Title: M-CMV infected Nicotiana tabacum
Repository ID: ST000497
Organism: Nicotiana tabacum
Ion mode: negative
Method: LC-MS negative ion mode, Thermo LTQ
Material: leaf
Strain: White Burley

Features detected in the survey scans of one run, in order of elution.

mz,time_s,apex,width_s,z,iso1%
918.3,321,1.0e3,3,-,-
857.7,321,9.9e2,7,-,-
907.4,321,9.2e2,3,-,-
328.8,322,2.3e3,6,-,-
863.2,322,2.0e3,4,-,-
762.6,322,1.7e3,5,-,-
793.6,322,1.6e3,4,-,-
855.4,322,1.5e3,2,-,-
455.6,322,9.2e2,10,-,-
421.4,322,3.8e3,2,-,-
399.3,322,3.1e3,13,-,-
649.5,322,3.0e3,3,1,39
482.4,322,2.7e3,2,-,-
573.5,322,2.5e3,5,-,-
675.6,322,2.3e3,3,-,-
391.2,322,1.9e3,3,-,-
420.8,322,1.8e3,7,-,-
711.6,322,1.7e3,8,-,-
840.8,322,1.3e3,4,-,-
892.7,322,1.1e3,6,-,-
619.6,322,7.6e2,5,-,-
239.4,323,3.7e3,3,-,-
700.6,323,3.3e3,3,-,-
806.8,323,2.6e3,3,-,-
263.3,323,2.0e3,5,-,-
702.6,323,1.9e3,2,-,-
587.6,323,1.7e3,1,-,-
585.6,323,1.7e3,5,-,-
930.7,323,1.4e3,5,-,-
535.2,323,1.4e3,5,-,-
366.4,323,1.3e3,3,-,-
338.5,323,1.3e3,4,-,-
490.7,323,1.1e3,3,-,-
608.6,323,1.1e3,3,-,-
484.4,323,1.0e3,3,-,-
524.6,323,9.8e2,4,-,-
792.6,323,3.0e3,6,-,-
699.6,323,2.5e3,9,-,-
226.5,323,2.2e3,7,-,-
409.4,323,1.9e3,4,-,-
467.5,323,1.2e3,17,-,-
438.4,323,1.1e3,4,-,-
782.7,323,9.6e2,8,-,-
684.6,324,2.6e3,1,-,-
757.6,324,1.9e3,4,-,-
497.4,324,1.6e3,3,-,-
205.2,324,1.5e3,5,-,-
118.0,324,1.0e3,4,-,-
871.8,324,1.6e3,5,-,-
440.3,324,1.3e3,3,-,-
724.4,324,1.0e3,6,-,-
516.2,324,1.0e3,4,-,-
162.2,324,9.7e2,3,-,-
351.4,324,3.0e3,4,-,-
809.6,324,2.9e3,4,1,74
959.5,324,2.3e3,10,-,-
627.6,324,1.8e3,2,-,-
377.3,324,1.8e3,5,-,-
801.5,324,1.3e3,7,-,-
839.4,324,1.1e3,3,-,-
441.4,325,3.8e3,2,1,27
770.4,325,2.9e3,4,-,-
769.7,325,2.9e3,2,-,-
728.7,325,2.9e3,2,-,-
771.9,325,2.5e3,3,-,-
672.6,325,2.3e3,3,-,-
979.5,325,2.2e3,4,1,78
978.3,325,2.1e3,2,-,-
407.0,325,2.1e3,4,-,-
402.1,325,2.0e3,4,-,-
947.4,325,2.0e3,3,-,-
615.7,325,1.7e3,3,-,-
637.9,325,1.4e3,3,-,-
85.0,325,1.3e3,13,-,-
804.6,325,1.2e3,18,-,-
599.5,325,1.0e3,4,-,-
890.7,325,1.0e3,3,-,-
784.9,325,9.5e2,4,-,-
770.9,325,3.0e3,3,-,-
673.6,325,2.9e3,4,-,-
229.2,325,2.9e3,4,-,-
725.6,325,2.7e3,3,-,-
971.5,325,2.5e3,4,-,-
624.9,325,2.3e3,6,1,46
457.4,325,2.1e3,4,1,44
609.7,325,1.8e3,4,-,-
181.1,325,1.6e3,40,-,-
642.7,325,1.4e3,2,-,-
817.7,325,1.3e3,2,-,-
480.5,325,1.3e3,2,-,-
985.5,325,1.2e3,6,-,-
476.6,326,3.5e3,2,-,-
106.3,326,3.0e3,17,-,-
681.6,326,2.8e3,3,-,-
941.6,326,2.3e3,5,1,55
465.5,326,1.9e3,4,-,-
807.7,326,1.9e3,15,-,-
541.6,326,1.4e3,4,-,-
523.5,326,1.4e3,7,-,-
969.6,326,1.3e3,6,-,-
491.5,326,1.1e3,6,-,-
662.9,326,3.3e3,2,-,-
300.8,326,3.0e3,3,-,-
682.7,326,3.0e3,2,-,-
511.5,326,2.9e3,3,-,-
850.5,326,1.8e3,4,-,-
743.7,326,1.3e3,6,-,-
520.5,327,3.2e3,2,-,-
695.7,327,2.9e3,4,-,-
493.4,327,1.1e3,5,-,-
501.5,327,1.1e3,6,-,-
438.5,327,1.0e3,3,-,-
321.4,327,3.7e3,4,-,-
708.9,327,3.7e3,5,-,-
564.6,327,2.7e3,3,-,-
723.5,327,2.5e3,7,-,-
180.1,327,1.8e3,6,-,-
737.5,327,1.5e3,4,-,-
530.8,327,1.5e3,4,-,-
731.1,327,1.4e3,4,-,-
902.8,327,1.1e3,4,-,-
945.6,327,1.1e3,4,-,-
379.4,327,3.1e3,2,-,-
529.4,327,2.4e3,3,-,-
808.6,327,2.1e3,7,-,-
369.3,327,1.8e3,10,-,-
865.7,327,1.8e3,3,1,56
384.4,327,1.5e3,4,-,-
825.7,327,1.2e3,5,-,-
909.3,327,1.2e3,5,-,-
365.4,327,1.1e3,6,-,-
829.8,327,1.0e3,10,-,-
705.9,327,9.3e2,3,-,-
383.8,327,8.0e2,2,-,-
421.6,328,2.5e3,4,-,-
514.8,328,1.9e3,7,-,-
607.4,328,1.8e3,11,-,-
407.4,328,1.7e3,8,-,-
927.6,328,1.7e3,14,-,-
639.4,328,1.5e3,4,-,-
322.6,328,1.4e3,5,-,-
788.9,328,1.3e3,5,-,-
628.9,328,1.1e3,3,-,-
259.3,328,1.0e3,4,-,-
972.8,328,9.5e2,3,-,-
371.4,328,2.4e3,7,-,-
637.4,328,2.3e3,7,-,-
823.7,328,2.0e3,5,-,-
370.5,328,1.7e3,4,-,-
303.5,328,1.5e3,2,-,-
838.5,328,1.5e3,3,-,-
997.7,328,1.3e3,4,-,-
491.4,329,2.1e3,3,-,-
742.8,329,1.6e3,5,-,-
768.8,329,1.4e3,12,-,-
449.6,329,1.1e3,7,-,-
971.0,329,1.1e3,6,-,-
342.5,329,2.7e3,4,-,-
782.6,329,1.4e3,3,-,-
871.6,329,1.3e3,3,-,-
201.2,329,1.2e3,8,-,-
355.4,330,2.6e3,9,-,-
607.2,330,1.9e3,3,-,-
968.6,330,1.6e3,4,-,-
728.7,330,1.2e3,4,-,-
944.5,330,1.1e3,4,-,-
231.2,330,1.1e3,4,-,-
249.3,330,3.1e3,9,-,-
983.1,330,3.0e3,4,1,57
822.7,330,2.3e3,10,-,-
470.8,330,2.1e3,3,-,-
398.9,330,1.9e3,6,-,-
837.7,330,1.9e3,7,-,-
471.6,330,1.8e3,7,-,-
973.7,330,1.4e3,6,-,-
551.7,331,2.2e3,6,-,-
648.8,331,1.7e3,7,-,-
922.5,331,1.7e3,6,-,-
678.8,331,1.5e3,4,-,-
787.7,331,1.4e3,5,-,-
981.0,331,3.6e3,7,-,-
633.8,331,3.0e3,5,-,-
461.5,331,3.0e3,3,-,-
757.8,331,2.4e3,6,-,-
626.8,331,2.2e3,3,-,-
596.5,331,1.9e3,4,-,-
995.6,331,1.9e3,3,-,-
636.3,331,1.8e3,5,-,-
349.5,331,1.8e3,3,-,-
657.9,331,1.6e3,6,-,-
817.7,331,1.6e3,3,-,-
493.6,331,1.5e3,3,-,-
641.6,331,1.4e3,5,-,-
965.6,331,1.2e3,6,-,-
261.3,331,8.6e2,3,-,-
686.6,331,3.2e3,9,-,-
465.6,331,2.4e3,3,-,-
392.9,331,2.2e3,5,-,-
480.5,331,2.0e3,4,-,-
696.8,331,1.9e3,5,-,-
885.7,331,1.8e3,10,-,-
880.9,331,1.3e3,6,-,-
181.2,331,1.1e3,3,-,-
98.0,331,9.7e2,6,-,-
467.6,331,9.3e2,3,-,-
734.7,332,3.5e3,9,-,-
350.7,332,2.1e3,5,-,-
849.6,332,1.9e3,17,-,-
865.7,332,1.6e3,5,-,-
420.6,332,1.4e3,8,-,-
891.6,332,1.1e3,7,-,-
999.6,332,1.0e3,5,-,-
120.0,332,8.4e2,3,-,-
781.6,332,3.5e3,2,-,-
688.7,332,3.4e3,10,-,-
902.4,332,2.7e3,2,1,68
863.5,332,2.5e3,11,-,-
693.6,332,2.2e3,5,1,69
816.0,332,2.1e3,5,-,-
198.2,332,2.0e3,7,-,-
524.5,332,2.0e3,2,-,-
973.4,332,1.7e3,2,-,-
907.6,332,1.5e3,5,-,-
569.5,332,1.2e3,3,-,-
857.7,333,3.6e3,2,-,-
395.5,333,3.4e3,6,-,-
721.6,333,3.1e3,5,1,61
597.5,333,2.7e3,5,1,45
969.2,333,2.3e3,2,-,-
970.5,333,1.5e3,4,-,-
895.5,333,1.2e3,2,-,-
638.7,333,3.1e3,4,-,-
700.6,333,3.0e3,10,-,-
658.7,333,1.8e3,5,-,-
611.0,333,1.1e3,5,-,-
801.7,333,3.6e3,6,-,-
803.7,333,3.4e3,3,-,-
802.9,333,2.9e3,8,-,-
798.7,333,1.7e3,13,-,-
901.2,333,1.7e3,5,-,-
585.5,333,1.7e3,4,-,-
315.4,333,1.4e3,9,-,-
415.2,334,2.4e3,7,-,-
702.9,334,2.1e3,7,-,-
170.2,334,1.3e3,3,-,-
425.5,334,2.3e3,6,-,-
383.5,334,2.0e3,7,-,-
487.4,334,1.9e3,7,-,-
128.2,334,1.8e3,5,-,-
909.0,334,1.6e3,2,-,-
201.2,334,1.2e3,5,-,-
85.0,334,1.1e3,7,-,-
116.0,334,7.5e2,3,-,-
757.5,335,2.6e3,4,-,-
692.8,335,2.0e3,7,-,-
961.0,335,1.9e3,4,-,-
314.5,335,1.9e3,4,-,-
525.5,335,1.8e3,4,-,-
912.9,335,1.8e3,4,-,-
613.7,335,1.6e3,5,-,-
879.7,335,1.1e3,7,-,-
326.5,335,3.2e3,3,-,-
369.5,335,1.7e3,6,-,-
657.5,335,1.7e3,4,-,-
931.0,335,1.4e3,6,-,-
788.9,336,2.6e3,3,-,-
313.4,336,2.5e3,5,-,-
613.0,336,1.9e3,2,-,-
920.3,336,1.8e3,4,-,-
94.0,336,1.6e3,10,-,-
439.5,336,1.6e3,11,-,-
610.6,336,1.5e3,3,-,-
376.4,336,1.5e3,8,-,-
88.1,336,1.4e3,10,-,-
691.7,336,1.4e3,9,-,-
737.0,336,1.4e3,5,-,-
552.9,336,1.4e3,6,-,-
516.4,336,1.3e3,6,-,-
319.6,336,1.3e3,4,-,-
783.7,336,1.6e3,5,-,-
807.6,336,1.5e3,2,-,-
507.7,336,1.5e3,9,-,-
859.4,336,1.5e3,2,-,-
825.5,336,1.1e3,4,-,-
522.7,336,9.2e2,4,-,-
848.5,337,3.5e3,11,-,-
871.7,337,2.5e3,8,-,-
578.1,337,2.3e3,3,-,-
829.7,337,2.3e3,7,-,-
689.7,337,2.0e3,12,-,-
883.6,337,1.8e3,4,-,-
604.8,337,1.8e3,8,-,-
957.9,337,1.6e3,3,-,-
640.9,337,1.3e3,4,-,-
899.5,337,1.3e3,6,-,-
770.7,337,1.2e3,3,-,-
193.1,337,9.5e2,4,-,-
377.3,337,9.4e2,2,-,-
341.5,337,3.3e3,2,-,-
890.6,337,2.4e3,8,-,-
225.3,337,1.5e3,5,-,-
908.8,337,1.4e3,6,-,-
168.1,337,1.3e3,7,-,-
538.5,337,1.2e3,7,-,-
907.2,337,1.2e3,4,-,-
300.5,338,3.6e3,3,-,-
727.8,338,3.2e3,3,1,51
563.6,338,3.0e3,3,-,-
983.3,338,1.8e3,8,1,84
968.7,338,1.5e3,4,-,-
951.7,338,3.5e3,4,-,-
805.5,338,3.5e3,8,1,49
726.8,338,3.5e3,15,-,-
740.8,338,3.0e3,8,-,-
663.8,338,2.8e3,5,-,-
683.6,338,2.7e3,5,-,-
903.6,338,1.7e3,6,-,-
471.6,338,1.5e3,4,-,-
263.3,338,3.5e3,4,-,-
443.4,338,3.5e3,4,-,-
969.3,338,2.3e3,4,1,89
307.5,338,2.1e3,2,-,-
482.9,338,2.0e3,3,-,-
698.7,338,1.6e3,4,-,-
392.5,338,1.4e3,4,-,-
449.5,338,1.4e3,7,-,-
391.3,338,1.4e3,6,-,-
695.4,338,1.3e3,8,-,-
605.8,338,1.3e3,7,-,-
579.0,338,1.3e3,4,-,-
802.6,338,1.2e3,5,-,-
818.8,339,3.8e3,2,-,-
407.4,339,3.0e3,4,-,-
562.7,339,2.4e3,5,-,-
444.5,339,2.1e3,4,-,-
829.4,339,1.7e3,4,-,-
704.9,339,1.6e3,9,-,-
981.5,339,1.4e3,6,-,-
553.6,339,1.2e3,11,-,-
828.7,339,1.2e3,7,-,-
927.3,339,3.1e3,5,-,-
860.6,339,3.1e3,2,-,-
807.7,339,2.4e3,3,1,73
684.6,339,2.2e3,6,-,-
810.7,339,1.6e3,14,-,-
948.5,339,1.2e3,5,-,-
976.0,339,7.6e2,3,-,-
891.7,340,1.4e3,4,-,-
931.6,340,1.1e3,9,-,-
291.5,340,3.6e3,3,-,-
583.6,340,2.8e3,2,-,-
705.6,340,2.7e3,7,-,-
794.7,340,2.7e3,13,-,-
419.6,340,2.5e3,6,-,-
682.8,340,2.2e3,13,-,-
838.4,340,2.2e3,3,-,-
824.6,340,2.0e3,5,-,-
169.1,340,1.6e3,9,-,-
301.3,340,1.5e3,7,-,-
852.8,340,1.3e3,6,-,-
610.9,340,1.3e3,3,-,-
516.4,340,1.1e3,5,-,-
132.1,340,9.6e2,3,-,-
85.0,340,9.2e2,3,-,-
837.1,341,3.5e3,4,-,-
664.9,341,3.3e3,6,-,-
429.1,341,3.2e3,6,-,-
385.3,341,2.4e3,6,-,-
921.7,341,2.2e3,4,-,-
638.3,341,2.1e3,4,-,-
280.2,341,2.0e3,3,-,-
451.6,341,1.6e3,12,1,42
624.7,341,1.5e3,5,-,-
730.2,341,1.3e3,3,-,-
904.9,341,9.1e2,4,-,-
678.5,341,3.6e3,2,-,-
673.8,341,3.2e3,3,-,-
511.6,341,2.1e3,6,-,-
672.4,341,2.0e3,3,-,-
812.5,341,1.9e3,3,-,-
657.1,341,1.8e3,3,-,-
395.1,341,1.6e3,4,-,-
961.1,341,1.3e3,3,-,-
390.4,341,1.1e3,5,-,-
232.2,341,7.9e2,4,-,-
118.1,341,6.1e2,4,-,-
352.8,341,3.7e3,3,-,-
703.0,341,3.1e3,3,-,-
780.5,341,2.5e3,13,-,-
633.9,341,2.3e3,3,-,-
822.4,341,2.3e3,4,-,-
689.9,341,2.2e3,3,-,-
535.6,341,2.0e3,3,-,-
730.9,341,2.0e3,3,-,-
969.9,341,1.8e3,4,-,-
524.6,341,1.8e3,4,-,-
579.4,341,1.8e3,3,-,-
226.4,341,1.7e3,2,-,-
182.3,341,1.6e3,10,-,-
984.5,341,1.4e3,3,-,-
